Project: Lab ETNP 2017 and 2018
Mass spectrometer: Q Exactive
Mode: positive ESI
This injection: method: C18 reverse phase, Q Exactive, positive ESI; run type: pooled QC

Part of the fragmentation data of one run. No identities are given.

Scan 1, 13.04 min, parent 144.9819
|idx|m/z|Relative intensity|
|---:|---:|---:|
|1|121.966|999|
|2|144.982|133|
|3|103.955|111|

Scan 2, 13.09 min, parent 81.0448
|idx|m/z|Relative intensity|
|---:|---:|---:|
|1|81.045|999|
|2|79.054|250|
|3|76.032|92|
|4|78.875|87|

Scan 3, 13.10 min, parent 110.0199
|idx|m/z|Relative intensity|
|---:|---:|---:|
|1|87.004|999|
|2|77.999|197|
|3|90.948|34|
|4|96.009|27|

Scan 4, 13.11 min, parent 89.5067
|idx|m/z|Relative intensity|
|---:|---:|---:|
|1|87.004|999|
|2|77.999|77|
|3|84.003|18|

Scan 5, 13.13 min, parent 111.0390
|idx|m/z|Relative intensity|
|---:|---:|---:|
|1|88.004|999|
|2|97.010|438|
|3|87.004|128|
|4|78.999|22|
|5|98.961|16|
|6|106.015|14|
|7|99.013|14|
|8|100.011|12|
|9|79.018|12|
|10|77.999|11|

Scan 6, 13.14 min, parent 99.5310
|idx|m/z|Relative intensity|
|---:|---:|---:|
|1|83.024|999|
|2|82.065|979|
|3|81.070|685|

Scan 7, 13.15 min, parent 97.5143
|idx|m/z|Relative intensity|
|---:|---:|---:|
|1|90.948|999|
|2|80.050|444|
|3|79.054|275|
|4|92.986|189|

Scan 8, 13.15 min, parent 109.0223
|idx|m/z|Relative intensity|
|---:|---:|---:|
|1|86.006|999|
|2|77.001|142|
|3|98.013|54|
|4|88.952|52|
|5|95.012|51|
|6|106.963|24|
|7|109.022|15|
|8|89.008|12|
|9|89.951|11|

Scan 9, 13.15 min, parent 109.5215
|idx|m/z|Relative intensity|
|---:|---:|---:|
|1|87.004|999|
|2|77.999|121|
|3|96.009|53|
|4|86.006|44|
|5|90.948|29|

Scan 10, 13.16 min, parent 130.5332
|idx|m/z|Relative intensity|
|---:|---:|---:|
|1|87.004|999|
|2|113.963|754|
|3|77.999|309|
|4|110.020|54|
|5|99.013|22|
|6|90.947|17|
|7|85.007|15|
|8|114.966|12|
|9|112.967|11|
|10|96.009|11|
|11|90.008|10|

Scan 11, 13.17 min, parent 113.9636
|idx|m/z|Relative intensity|
|---:|---:|---:|
|1|91.001|999|
|2|90.948|208|
|3|100.006|150|
|4|81.996|113|
|5|113.964|69|
|6|108.958|54|
|7|100.024|29|
|8|80.035|27|
|9|96.081|19|
|10|79.054|16|
|11|94.045|15|
|12|82.014|15|
|13|80.931|12|
|14|86.060|11|
|15|96.044|11|
|16|90.001|10|

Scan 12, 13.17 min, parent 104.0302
|idx|m/z|Relative intensity|
|---:|---:|---:|
|1|81.014|999|
|2|90.020|554|
|3|99.025|35|
|4|78.968|35|
|5|101.984|12|
